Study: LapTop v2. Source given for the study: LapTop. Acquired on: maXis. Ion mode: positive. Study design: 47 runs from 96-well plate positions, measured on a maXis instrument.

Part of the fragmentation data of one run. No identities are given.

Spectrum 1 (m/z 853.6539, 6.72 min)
663.4032: 1000, 664.4196: 1000, 851.5513: 917, 851.5305: 896, 467.2914: 844, 331.1854: 781, 353.2636: 750, 516.2626: 666, 849.5103: 666, 215.0646: 646, 629.3627: 625, 414.7808: 614, 109.1013: 593, 119.0886: 593, 183.2066: 583, 715.7879: 583, 184.0802: 573, 452.3396: 573

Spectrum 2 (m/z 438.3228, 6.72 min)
435.3126: 1000, 157.1061: 652, 435.2847: 594, 145.1026: 560, 109.1013: 515, 203.1762: 492, 299.1919: 486, 175.1478: 463, 435.3019: 377, 81.0208: 371, 215.1793: 366, 181.1266: 349, 110.1069: 343, 363.1693: 343, 168.0671: 331, 435.7922: 326, 213.1733: 314, 181.1078: 309

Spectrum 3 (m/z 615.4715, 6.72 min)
613.4050: 1000, 317.1677: 592, 321.1673: 488, 163.1044: 478, 613.4423: 388, 251.1787: 383, 183.0801: 378, 249.0889: 373, 401.2090: 353, 147.1152: 318, 95.0868: 313, 548.6172: 308, 445.2664: 303, 145.1011: 294, 171.1177: 283, 613.3712: 279, 151.0331: 269, 161.1332: 269

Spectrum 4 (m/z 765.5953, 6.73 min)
763.4711: 1000, 159.1202: 914

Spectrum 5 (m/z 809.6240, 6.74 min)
184.0725: 1000, 807.5275: 198, 159.0801: 167, 481.3294: 130, 452.3059: 127, 691.4495: 125, 211.1603: 114, 501.3232: 108, 733.4635: 106, 255.1787: 101, 265.9634: 101, 299.1865: 101, 195.1385: 99, 415.1739: 99, 133.0997: 97, 137.0633: 97, 150.0889: 97, 277.2245: 97

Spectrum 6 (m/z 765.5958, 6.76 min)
763.4811: 1000, 761.4328: 902, 184.0810: 870, 511.4053: 772, 188.1136: 696, 587.3909: 696, 231.2155: 652, 745.4680: 652, 761.5429: 652, 214.0918: 641, 311.0946: 620, 200.1451: 609, 291.1590: 598, 440.3543: 598, 641.1260: 598, 191.0734: 587, 207.1337: 587, 313.2456: 576

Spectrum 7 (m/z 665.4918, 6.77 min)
663.4408: 1000, 184.0767: 578, 477.3388: 507, 479.3544: 370, 347.2198: 270, 109.1014: 263, 169.1595: 256, 534.3167: 237, 648.4392: 233, 651.4193: 233, 365.2682: 226, 521.3539: 218, 662.3969: 215, 234.1488: 211, 388.2573: 207, 253.1572: 204, 478.3281: 204, 126.0046: 200

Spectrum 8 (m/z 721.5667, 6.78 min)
719.4493: 1000, 423.1937: 282, 419.2210: 252, 718.4952: 242, 305.2157: 232, 493.3279: 228, 668.9628: 228, 147.1226: 218, 178.1341: 215, 337.2235: 215, 244.1390: 211, 424.2109: 211, 673.9532: 211, 717.4818: 211, 119.0812: 208, 519.3616: 208, 535.3675: 205, 307.2270: 198

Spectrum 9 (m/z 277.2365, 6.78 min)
151.0633: 1000, 150.0547: 785, 134.0617: 333, 166.0862: 321, 152.0622: 120, 102.8621: 110, 145.1024: 98, 153.0583: 94, 167.0874: 92, 190.0081: 88, 122.0931: 87, 106.0672: 85, 135.0151: 85, 91.0498: 81, 109.0950: 77, 146.1054: 74, 149.0208: 74, 248.1041: 74

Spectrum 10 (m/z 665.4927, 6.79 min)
663.4349: 1000, 662.4558: 895, 662.3903: 488, 321.2310: 418, 662.5594: 408, 353.2585: 393, 661.4480: 393, 211.0947: 373, 237.1184: 373, 233.1504: 363, 477.3336: 358, 467.2697: 333, 223.0624: 328, 647.3977: 323, 183.1176: 308, 174.1351: 304, 550.6912: 304, 189.0827: 298

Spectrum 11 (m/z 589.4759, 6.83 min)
411.3609: 1000, 412.3655: 383, 317.1728: 83, 587.3895: 66, 157.0985: 60, 145.1004: 56, 413.3639: 53

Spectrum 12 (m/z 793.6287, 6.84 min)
437.3238: 1000, 791.5275: 967, 433.2928: 700, 466.3694: 640, 789.4904: 593, 185.0766: 587, 445.2872: 560, 107.0814: 540, 436.3235: 487, 190.1316: 473, 433.1519: 420, 437.2948: 420, 549.3784: 420, 145.1049: 414, 429.2850: 407, 147.1120: 400, 432.2830: 400, 615.3235: 400

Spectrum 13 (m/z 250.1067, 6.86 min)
203.0737: 1000, 204.0801: 655, 176.0623: 649, 177.0693: 338, 178.0777: 297, 232.0765: 252, 151.0524: 175, 202.0670: 130, 152.0606: 111, 169.0621: 98, 234.0816: 93, 150.0498: 89, 177.0973: 81, 127.0521: 80, 180.8215: 66, 109.9817: 65, 181.0596: 65, 201.0293: 65

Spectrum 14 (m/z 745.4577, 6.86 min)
384.1914: 1000, 743.4830: 430, 385.1933: 418, 429.2528: 296, 419.2516: 281, 401.2310: 253, 272.0692: 247, 281.1350: 244, 223.0936: 192, 267.1561: 189, 298.2078: 186, 477.2542: 180, 239.1747: 177, 162.0862: 171, 323.1624: 171, 408.2377: 171, 254.1181: 168, 390.1375: 168

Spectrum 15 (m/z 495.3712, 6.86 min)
493.3336: 1000, 413.3230: 746, 493.4042: 462, 414.3267: 394, 492.3682: 317, 109.0639: 274, 107.9164: 269, 227.1304: 264, 117.0768: 245, 179.0796: 245, 256.1622: 245, 325.2498: 245, 407.1817: 245, 133.1002: 240, 171.0917: 240, 468.5493: 240, 217.9995: 236, 178.0892: 231

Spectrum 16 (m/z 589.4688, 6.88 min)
317.1699: 1000, 411.3573: 709, 412.3649: 563, 587.3755: 401, 159.1177: 320, 433.3092: 304, 395.3633: 283, 335.2292: 255, 267.1497: 251, 229.1549: 239, 317.2344: 239, 548.3658: 239, 146.1032: 235, 202.8634: 231, 455.3432: 223, 252.1994: 219, 339.6984: 219, 122.8614: 215

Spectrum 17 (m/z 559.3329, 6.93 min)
142.9443: 1000, 557.3857: 956, 439.3367: 701, 261.1435: 657, 440.3350: 570, 265.0963: 467, 297.0930: 453, 479.3280: 445, 84.0103: 431, 131.0793: 431, 165.1207: 431, 187.1529: 431, 146.0912: 423, 175.0577: 423, 435.2968: 409, 147.1193: 402, 320.2237: 402, 229.1670: 394

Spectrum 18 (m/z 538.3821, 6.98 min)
535.3917: 1000, 536.3964: 320, 397.2097: 296, 536.3429: 286, 325.2788: 272, 282.1031: 269, 209.1207: 262, 495.3539: 248, 519.3286: 245, 313.2696: 241, 294.1459: 231, 479.3422: 214, 251.1144: 204, 477.3546: 204, 227.1336: 201, 457.3478: 194, 179.1080: 187, 140.0854: 180

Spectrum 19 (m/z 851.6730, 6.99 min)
848.5807: 1000, 849.5631: 843, 848.5405: 775, 847.5786: 745, 344.7090: 676, 681.4348: 666, 609.3950: 657, 187.0951: 637, 163.1130: 627, 693.4431: 627, 693.4926: 627, 648.0027: 618, 381.1644: 608, 596.3409: 608, 155.1074: 588, 235.0353: 588, 107.0837: 569, 203.1498: 569

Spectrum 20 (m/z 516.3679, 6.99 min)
513.3445: 1000, 321.2461: 598, 267.1598: 479, 191.1745: 456, 514.3464: 397, 221.7624: 343, 188.1096: 331, 207.1630: 331, 322.3198: 325, 416.8250: 325, 184.0719: 319, 244.2142: 314, 327.2187: 314, 455.2462: 314, 514.5298: 314, 91.0508: 308, 159.1128: 308, 219.1376: 308

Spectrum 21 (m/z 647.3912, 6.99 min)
645.4450: 1000, 527.3917: 975, 528.3904: 931, 309.1339: 494, 333.1591: 494, 523.3755: 468, 644.4707: 468, 431.2425: 431, 243.0627: 418, 64.9454: 393, 90.0404: 393, 462.3337: 386, 472.2678: 386, 203.1782: 374, 221.0747: 374, 533.3533: 374, 184.0773: 348, 337.0942: 348

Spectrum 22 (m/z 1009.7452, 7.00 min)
1007.6888: 1000, 275.1428: 632, 717.4521: 537, 559.3219: 529, 1005.6549: 529, 751.3931: 515, 1005.5951: 492, 636.4625: 478, 273.1541: 470, 529.3658: 470, 625.4833: 456, 398.2039: 441, 350.2693: 419, 190.0908: 412, 1006.6782: 404, 294.2162: 397, 403.2975: 397, 515.2607: 397

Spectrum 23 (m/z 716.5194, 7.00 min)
713.4562: 1000, 714.4666: 689, 633.4483: 496, 712.4484: 334, 647.3254: 322, 184.0719: 311, 331.1513: 261, 109.0288: 250, 359.2130: 250, 700.3907: 242, 713.4037: 242, 713.5111: 235, 423.2889: 231, 92.0593: 227, 634.4616: 227, 207.1435: 220, 648.3439: 220, 713.9811: 220

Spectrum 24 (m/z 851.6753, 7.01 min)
849.5183: 1000, 184.0750: 908, 259.1660: 593, 510.3249: 593, 504.3007: 531, 206.1394: 523, 475.3130: 508, 481.3206: 508, 142.9381: 477, 539.3184: 477, 609.3763: 477, 675.9770: 462, 780.4290: 462, 179.1064: 454, 273.1703: 454, 448.3687: 446, 173.1069: 439, 194.0864: 439

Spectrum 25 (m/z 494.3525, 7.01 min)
491.3421: 1000, 492.3459: 548, 111.0793: 484, 169.0486: 399, 381.2785: 367, 457.3241: 340, 309.2766: 319, 183.0936: 309, 301.1098: 309, 341.2836: 298, 329.2502: 292, 151.1236: 282, 455.3051: 282, 104.1023: 271, 374.3078: 271, 437.2894: 271, 459.3279: 271, 95.0132: 266

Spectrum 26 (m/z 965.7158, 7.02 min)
963.6148: 1000, 407.2622: 974, 397.3151: 911, 962.5892: 911, 637.4505: 885, 683.4557: 872, 139.9041: 859, 635.4087: 834, 517.2754: 820, 773.2880: 769, 962.8097: 731, 249.1926: 705, 184.0771: 692, 365.0895: 692, 221.1466: 679, 229.0797: 679, 836.6978: 679, 129.9911: 667

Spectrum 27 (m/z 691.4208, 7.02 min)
689.4507: 1000, 571.4149: 883, 189.1131: 348, 688.4655: 348, 133.0974: 321, 125.0956: 314, 196.0672: 307, 631.4324: 286, 491.3453: 276, 573.3143: 276, 365.1406: 252, 391.0299: 252, 267.1270: 248, 349.2759: 245, 572.4269: 241, 337.1608: 238, 142.9366: 228, 175.1156: 228

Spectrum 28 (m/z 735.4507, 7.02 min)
154.0900: 1000, 733.4676: 977, 615.4388: 835, 423.3071: 830, 538.4483: 721, 616.4514: 710, 556.4532: 568, 229.1549: 534, 352.0911: 506, 333.2059: 500, 731.5083: 443, 617.4550: 432, 201.9892: 409, 715.4531: 403, 239.0893: 398, 309.1314: 375, 731.4690: 375, 147.1180: 358

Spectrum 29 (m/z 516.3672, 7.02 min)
513.3475: 1000, 516.3640: 918, 514.3560: 699, 233.1062: 393, 445.3882: 384, 321.2489: 345, 427.3032: 320, 132.8956: 316, 91.0584: 277, 99.0422: 277, 146.0744: 272, 353.2338: 262, 165.0543: 257, 210.0751: 257, 213.0752: 252, 320.2130: 248, 501.3577: 248, 191.0734: 243

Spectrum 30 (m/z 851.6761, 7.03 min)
847.5430: 1000, 263.1183: 721, 849.5276: 721, 621.4141: 653, 849.5986: 653, 423.3085: 530, 569.3686: 530, 849.4645: 476, 327.2899: 469, 808.0040: 469, 507.3727: 449, 695.3986: 429, 369.2998: 415, 77.1045: 408, 433.2633: 408, 848.4974: 401, 785.5118: 395, 511.3323: 388

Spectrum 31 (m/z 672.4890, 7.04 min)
670.4218: 1000, 669.4352: 887, 365.1262: 619, 443.3561: 571, 669.9073: 470, 226.9475: 458, 259.1657: 446, 261.1490: 446, 635.3851: 446, 250.1595: 416, 457.0417: 405, 653.4511: 405, 670.4742: 387, 668.4340: 369, 348.2560: 363, 427.3261: 363, 313.2128: 357, 519.3574: 357

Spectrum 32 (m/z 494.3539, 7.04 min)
491.3391: 1000, 492.3377: 569, 423.3167: 417, 381.2758: 352, 149.0964: 339, 267.1593: 317, 185.0386: 300, 479.3589: 296, 195.1436: 291, 111.0834: 283, 316.6748: 283, 121.0963: 274, 157.1196: 270, 458.9866: 248, 268.2460: 244, 295.1456: 244, 311.2697: 244, 461.2687: 244

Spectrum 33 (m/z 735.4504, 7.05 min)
733.4637: 1000, 397.2711: 932, 615.4244: 921, 133.1005: 876, 650.4156: 843, 731.4606: 787, 733.5096: 787, 616.4443: 775, 260.2382: 719, 615.4571: 708, 91.0582: 685, 167.1094: 674, 221.0813: 674, 271.0804: 663, 491.3449: 663, 716.4579: 663, 181.1238: 640, 651.9307: 640

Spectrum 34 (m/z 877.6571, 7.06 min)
595.3250: 1000, 875.5645: 874, 207.1041: 714, 194.1118: 683, 874.6049: 683, 596.3226: 564, 503.2993: 524, 235.1021: 516, 477.3262: 500, 807.4724: 492, 317.0963: 484, 713.4331: 484, 874.5652: 484, 581.3629: 476, 103.1347: 468, 111.0416: 468, 210.1501: 468, 395.2422: 468

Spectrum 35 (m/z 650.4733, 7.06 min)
647.4544: 1000, 648.4506: 589, 648.3958: 448, 161.1333: 332, 419.3333: 256, 313.2194: 242, 648.9426: 238, 648.3304: 235, 559.1708: 227, 125.0999: 224, 408.3424: 224, 151.1505: 220, 279.2358: 213, 291.1623: 213, 333.2422: 213, 343.2458: 209, 353.2749: 206, 441.3289: 206

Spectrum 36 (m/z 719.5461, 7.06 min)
717.4432: 1000, 717.4949: 686, 716.5073: 572, 420.2663: 491, 649.4370: 491, 717.0123: 478, 705.4700: 465, 421.2604: 421, 189.1705: 409, 181.0980: 402, 207.1084: 396, 279.1477: 384, 331.2341: 377, 589.4338: 377, 213.0078: 371, 435.2984: 365, 183.1501: 358, 529.3594: 358

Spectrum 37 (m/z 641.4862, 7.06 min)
639.4289: 1000, 638.4299: 561, 453.3315: 352, 529.3300: 279, 163.1437: 269, 401.2121: 269, 638.4832: 265, 347.2554: 232, 411.3254: 228, 524.3412: 215, 205.8168: 211, 244.1487: 205, 289.2145: 198, 372.3252: 198, 270.1157: 195, 245.2156: 188, 345.2019: 188, 259.1340: 185

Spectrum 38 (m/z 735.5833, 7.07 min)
733.4799: 1000, 361.2280: 532, 212.1004: 485, 732.4726: 422, 261.2414: 375, 179.0717: 354, 715.4529: 339, 362.2264: 334, 227.1277: 323, 182.1155: 313, 419.2518: 313, 184.2174: 307, 615.4353: 307, 95.0190: 297, 267.1595: 297, 429.2415: 297, 272.7825: 292, 443.2923: 292

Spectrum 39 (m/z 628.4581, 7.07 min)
625.3937: 1000, 626.4155: 683, 626.4006: 662, 315.1674: 655, 333.1748: 614, 439.3537: 614, 401.9543: 510, 161.0995: 483, 299.1909: 483, 626.4299: 455, 440.3480: 448, 467.3322: 434, 625.3193: 434, 129.0722: 428, 447.2899: 428, 485.3178: 428, 419.3658: 414, 542.3660: 414

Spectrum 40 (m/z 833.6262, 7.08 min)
184.0722: 1000, 831.5045: 558, 551.3082: 552, 109.1046: 533, 831.5518: 503, 548.3562: 485, 763.5087: 479, 830.5657: 467, 391.1909: 449, 675.4743: 449, 531.3202: 394, 647.4203: 394, 199.0970: 364, 264.1257: 358, 747.5049: 358, 623.3108: 351, 164.0415: 346, 437.2313: 346

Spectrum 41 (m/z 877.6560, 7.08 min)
875.5221: 1000, 875.5847: 716, 875.4061: 651, 481.3202: 600, 873.5618: 497, 577.4017: 458, 874.5753: 458, 345.2180: 445, 551.3104: 413, 245.1283: 406, 378.2072: 400, 230.9886: 393, 232.0264: 387, 217.1547: 380, 253.1665: 380, 269.1685: 374, 421.2832: 374, 493.3571: 374

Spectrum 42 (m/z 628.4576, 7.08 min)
389.2408: 1000, 186.1260: 956, 625.4108: 956, 291.2152: 929, 175.1313: 832, 307.1959: 770, 611.4073: 743, 311.2733: 734, 344.1843: 725, 233.1743: 699, 393.2939: 672, 439.3477: 663, 317.1649: 619, 141.8465: 611, 437.3350: 575, 626.3969: 575, 279.2126: 549, 349.1914: 549

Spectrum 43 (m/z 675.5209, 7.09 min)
641.9290: 1000, 673.4479: 1000, 207.1015: 875, 287.2023: 714, 401.2369: 687, 673.5173: 687, 317.1654: 652, 265.1382: 634, 375.2115: 607, 184.0734: 589, 159.1126: 580, 369.1165: 580, 119.0828: 571, 673.3803: 536, 107.0860: 527, 245.1321: 527, 419.2280: 527, 672.4507: 527

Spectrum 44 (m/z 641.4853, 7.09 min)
606.3911: 1000, 639.4463: 793, 639.4142: 766, 639.4263: 739, 317.1687: 392, 606.9030: 374, 345.1958: 261, 452.3712: 255, 608.4125: 252, 345.2066: 240, 339.2746: 234, 414.2988: 228, 345.2439: 210, 638.4417: 207, 346.2029: 204, 167.1094: 201, 505.8914: 201, 639.6282: 201

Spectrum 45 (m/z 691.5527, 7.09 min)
365.1309: 1000, 689.4376: 955, 436.2654: 605, 377.1940: 497, 688.4990: 484, 277.1561: 478, 377.2664: 459, 688.4612: 459, 507.3595: 427, 391.2426: 421, 220.0212: 414, 329.2105: 395, 575.4184: 382, 129.9842: 376, 281.2150: 369, 335.2779: 363, 483.3860: 363, 566.1183: 363

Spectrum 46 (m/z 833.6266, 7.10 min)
245.1468: 1000, 831.5289: 945, 509.3342: 824, 226.9474: 704, 551.3024: 629, 107.0896: 611, 211.1026: 611, 493.3296: 611, 830.5715: 611, 830.6132: 611, 96.1231: 593, 219.1077: 574, 237.1063: 574, 463.2823: 574, 183.1122: 555, 274.2391: 555, 505.3382: 555, 640.8633: 537

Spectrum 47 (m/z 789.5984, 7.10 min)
786.0468: 1000, 785.5475: 429, 507.2747: 398, 787.5045: 381, 786.5491: 331, 787.0464: 226, 184.0723: 202, 123.1193: 198, 621.3113: 176, 109.1012: 169, 353.2484: 157, 764.0029: 155, 463.2886: 152, 563.3818: 150, 547.3635: 148, 239.1376: 145, 211.1080: 136, 326.1648: 136

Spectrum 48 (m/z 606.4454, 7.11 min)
603.4379: 1000, 604.4377: 661, 211.0925: 241, 543.3741: 218, 161.0977: 210, 205.1268: 183, 567.3533: 178, 184.0795: 167, 221.1611: 167, 603.3281: 159, 109.0784: 157, 173.0872: 154, 201.1279: 154, 261.1511: 154, 419.3298: 151, 188.0942: 149, 339.2649: 149, 255.8407: 146

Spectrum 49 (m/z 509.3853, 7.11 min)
197.0740: 1000, 313.2719: 872, 507.3443: 848, 467.3482: 728, 507.3801: 704, 109.1096: 520, 314.2800: 496, 336.1959: 472, 439.3296: 456, 121.1042: 440, 187.1110: 432, 198.0774: 408, 235.1299: 408, 345.2696: 408, 45.0026: 400, 187.1545: 400, 191.1777: 400, 262.1450: 392

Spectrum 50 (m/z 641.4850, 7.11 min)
639.4515: 1000, 623.4468: 275, 607.3927: 248, 606.3959: 239, 638.4490: 230, 453.3433: 228, 155.1426: 182, 149.0915: 173, 638.3973: 155, 197.0776: 153, 606.9081: 144, 606.8897: 135, 241.1561: 133, 605.3989: 131, 317.1845: 126, 333.1547: 122, 245.1468: 118, 211.1466: 117

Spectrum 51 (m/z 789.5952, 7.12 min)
786.0560: 1000, 507.2773: 871, 787.0531: 801, 786.5581: 650, 787.5422: 584, 785.5505: 554, 184.0737: 354, 786.5093: 317, 787.4752: 304, 278.0628: 292, 475.3152: 292, 786.3599: 279, 756.0546: 263, 165.0951: 250, 305.1293: 250, 787.6231: 250, 788.0244: 250, 517.3477: 242

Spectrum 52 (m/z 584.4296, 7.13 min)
581.4117: 1000, 582.4118: 718, 421.2429: 641, 233.0764: 470, 317.1767: 470, 283.2655: 441, 314.3015: 435, 477.1936: 406, 97.1005: 394, 580.8549: 377, 280.2323: 370, 283.7921: 365, 570.6653: 365, 185.1315: 353, 582.3461: 347, 513.3616: 341, 564.9459: 341, 582.4510: 341

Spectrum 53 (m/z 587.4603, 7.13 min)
584.3828: 1000, 584.8786: 866, 585.3813: 737, 317.1783: 288, 149.0965: 252, 585.8908: 247, 321.2030: 200, 261.1420: 197, 489.3242: 189, 528.3376: 186, 137.0935: 175, 275.1557: 175, 279.2266: 162, 185.0967: 159, 439.3322: 153, 189.0885: 148, 309.1589: 148, 365.3213: 148

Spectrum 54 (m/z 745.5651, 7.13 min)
463.2547: 1000, 420.2444: 312, 355.2474: 293, 743.4729: 293, 406.7206: 288, 742.4672: 288, 345.2257: 279, 743.4062: 279, 221.0786: 270, 229.1218: 270, 429.3610: 270, 317.2132: 265, 171.1100: 261, 185.1389: 261, 155.1395: 256, 634.9827: 256, 431.2709: 251, 484.3443: 251

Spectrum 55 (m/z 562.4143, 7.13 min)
559.4127: 1000, 560.4177: 698, 261.1407: 444, 233.1141: 334, 283.2609: 313, 235.1282: 299, 349.2730: 262, 348.2604: 206, 522.3749: 206, 560.3468: 190, 229.0676: 171, 146.1128: 160, 498.3745: 160, 201.1168: 152, 560.1243: 152, 245.0848: 150, 259.0508: 150, 558.8041: 150

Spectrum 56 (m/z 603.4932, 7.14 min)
601.4338: 1000, 292.1508: 626, 542.3400: 589, 601.4003: 589, 147.0807: 571, 229.7604: 509, 427.3573: 509, 247.1420: 503, 228.1326: 485, 274.1448: 479, 361.2620: 448, 482.3221: 436, 317.1717: 405, 133.1387: 393, 455.9502: 393, 246.1536: 380, 466.3082: 380, 562.4012: 368

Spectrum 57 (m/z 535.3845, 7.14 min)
533.3708: 1000, 532.3740: 922, 393.2235: 629, 465.3096: 621, 233.1132: 595, 475.3238: 569, 164.0747: 500, 321.2581: 474, 97.0966: 448, 135.0985: 440, 205.0815: 440, 323.2734: 440, 98.0689: 431, 177.1080: 431, 223.0777: 431, 305.1293: 431, 373.0930: 431, 393.2569: 431

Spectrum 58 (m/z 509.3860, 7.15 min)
197.0781: 1000, 185.1346: 318, 253.1028: 291, 313.2782: 291, 161.1307: 287, 199.1447: 287, 135.1205: 270, 263.1281: 201, 391.3994: 201, 111.0856: 197, 453.3429: 197, 119.0842: 187, 314.2661: 187, 191.0661: 180, 507.3507: 176, 123.0827: 173, 175.1115: 173, 253.1412: 173

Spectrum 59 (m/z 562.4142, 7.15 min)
559.4167: 1000, 560.4207: 581, 359.2147: 98, 207.1323: 65, 261.1451: 53, 495.1849: 51, 263.1539: 50, 446.3244: 46, 560.1357: 45, 233.1222: 44, 321.2350: 44, 213.1297: 43, 546.9509: 43, 507.3327: 42, 205.0842: 41, 518.7959: 40

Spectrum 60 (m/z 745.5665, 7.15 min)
743.5026: 1000, 463.2537: 486, 415.2064: 394, 184.0755: 381, 445.2585: 339, 401.2191: 326, 417.2227: 317, 319.1462: 307, 276.2286: 303, 233.0740: 298, 249.1516: 294, 225.0970: 284, 447.2343: 284, 437.3419: 280, 419.2388: 275, 164.8703: 271, 430.2658: 271, 463.3019: 266

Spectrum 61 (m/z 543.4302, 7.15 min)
540.8518: 1000, 540.3515: 685, 541.3597: 465, 541.8563: 195, 189.1158: 164, 287.1441: 155, 189.1704: 146, 135.0892: 141, 347.2940: 136, 129.0744: 134, 415.2912: 134, 95.0461: 127, 293.1370: 124, 520.5275: 124, 135.1192: 120, 161.0575: 120, 331.1725: 120, 213.1094: 117

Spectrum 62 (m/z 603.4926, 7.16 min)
274.1450: 1000, 601.4287: 950, 228.1348: 905, 201.1240: 832, 246.1457: 827, 542.3408: 776, 292.1552: 760, 256.1324: 592, 601.3828: 553, 211.1341: 469, 430.2254: 469, 482.3241: 453, 119.0864: 447, 267.1607: 441, 317.1712: 436, 275.1503: 413, 247.1399: 408, 542.5464: 402

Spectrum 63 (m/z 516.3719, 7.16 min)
248.1252: 1000, 456.3048: 994, 344.1806: 849, 202.1222: 718, 404.2001: 684, 457.3151: 496, 174.1314: 427, 257.2504: 396, 220.1339: 342, 203.1285: 325, 147.1237: 296, 175.1126: 256, 266.1455: 256, 267.1447: 254, 221.1347: 245, 147.0414: 242, 175.1402: 234, 249.1277: 234

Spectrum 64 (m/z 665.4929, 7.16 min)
663.4616: 1000, 663.3883: 465, 493.3777: 346, 662.4540: 336, 121.1021: 332, 133.1019: 308, 211.1139: 269, 409.2147: 262, 268.1614: 241, 283.2362: 241, 477.3345: 231, 475.3013: 224, 481.3509: 224, 219.0754: 220, 519.3713: 220, 413.2674: 217, 437.3377: 217, 647.4165: 213

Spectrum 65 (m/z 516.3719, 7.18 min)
248.1289: 1000, 202.1219: 921, 456.3117: 664, 175.1106: 649, 404.2026: 500, 239.2334: 462, 249.1290: 433, 257.2495: 424, 344.1840: 371, 457.3107: 336, 258.2465: 325, 174.1288: 295, 220.1344: 257, 266.1369: 243, 143.1497: 225, 147.1188: 219, 121.0999: 210, 202.0780: 202

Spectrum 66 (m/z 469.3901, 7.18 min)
466.3191: 1000, 467.3251: 943, 159.0900: 682, 83.0180: 659, 159.9892: 614, 212.1524: 591, 353.3233: 591, 127.9517: 580, 149.1353: 580, 243.1366: 545, 373.2157: 545, 157.0972: 534, 165.0976: 523, 213.1151: 523, 148.0856: 511, 273.1931: 511, 264.0708: 500, 253.1507: 489

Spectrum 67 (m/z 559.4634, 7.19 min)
301.2113: 1000, 347.2569: 623, 557.3813: 549, 261.1460: 365, 207.1347: 276, 233.1170: 273, 540.3853: 270, 348.2521: 261, 275.1621: 243, 302.2169: 234, 321.2294: 217, 552.5598: 205, 93.0923: 175, 231.0793: 172, 251.0912: 169, 289.1861: 169, 160.0923: 166, 160.1225: 166

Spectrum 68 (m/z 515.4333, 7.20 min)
248.1233: 1000, 513.3671: 581, 257.2418: 542, 202.1180: 469, 220.1342: 430, 474.3061: 391, 91.0544: 330, 145.0985: 330, 181.0863: 324, 123.1149: 313, 216.0922: 313, 77.9168: 307, 97.1063: 307, 405.2111: 307, 139.0914: 302, 192.1357: 296, 457.3086: 296, 507.0145: 296

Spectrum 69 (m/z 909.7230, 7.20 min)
907.5923: 1000, 907.6043: 877, 449.3203: 746, 906.5878: 746, 177.1623: 723, 189.0938: 677, 907.5612: 638, 239.1285: 623, 216.1565: 592, 333.1693: 592, 441.2218: 592, 471.2993: 569, 567.3497: 561, 482.3624: 523, 514.3393: 515, 126.1049: 507, 481.3665: 507, 139.0796: 500

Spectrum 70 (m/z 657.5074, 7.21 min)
655.4510: 1000, 333.1677: 727, 654.4417: 574, 345.1948: 541, 148.1183: 392, 375.2044: 349, 259.0313: 306, 556.1648: 306, 147.0791: 301, 128.0629: 287, 371.2551: 287, 111.0059: 282, 401.2147: 282, 331.1483: 278, 318.1770: 268, 47.9537: 263, 297.1921: 263, 227.1333: 258

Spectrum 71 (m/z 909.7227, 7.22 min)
907.5327: 1000, 503.3674: 945, 495.3909: 633, 907.6099: 609, 275.1984: 562, 332.2154: 547, 521.3307: 539, 441.2262: 531, 443.2865: 531, 905.5629: 516, 218.1375: 492, 121.1021: 469, 385.1886: 469, 833.0772: 469, 184.0762: 461, 509.3444: 453, 301.2045: 437, 125.0175: 429

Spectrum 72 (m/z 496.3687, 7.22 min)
457.3292: 1000, 493.3500: 708, 494.3369: 617, 163.1182: 403, 105.0641: 370, 123.0813: 364, 337.3017: 357, 319.2065: 350, 208.1110: 344, 435.3396: 338, 167.1094: 331, 234.0816: 331, 249.2175: 331, 405.7463: 331, 150.1374: 325, 204.1370: 325, 253.2381: 325, 167.0683: 318

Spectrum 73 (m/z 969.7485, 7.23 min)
421.2895: 1000, 965.6111: 722, 165.0873: 706, 475.3011: 690, 967.6656: 690, 495.3622: 658, 495.3035: 556, 427.3399: 516, 284.2309: 508, 965.6757: 500, 64.0795: 484, 429.2741: 468, 966.5973: 468, 323.1909: 452, 492.3857: 452, 431.7208: 445, 452.3055: 429, 967.5811: 429

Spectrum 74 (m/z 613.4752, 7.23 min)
317.1701: 1000, 611.3975: 267, 319.1876: 223, 331.1673: 188, 133.1019: 165, 251.0890: 153, 318.1780: 149, 611.4111: 133, 331.2278: 118, 571.3776: 118, 427.3528: 109, 181.1024: 96, 135.1175: 95, 214.1789: 95, 63.8998: 93, 298.9327: 93, 372.2635: 93, 176.0667: 91
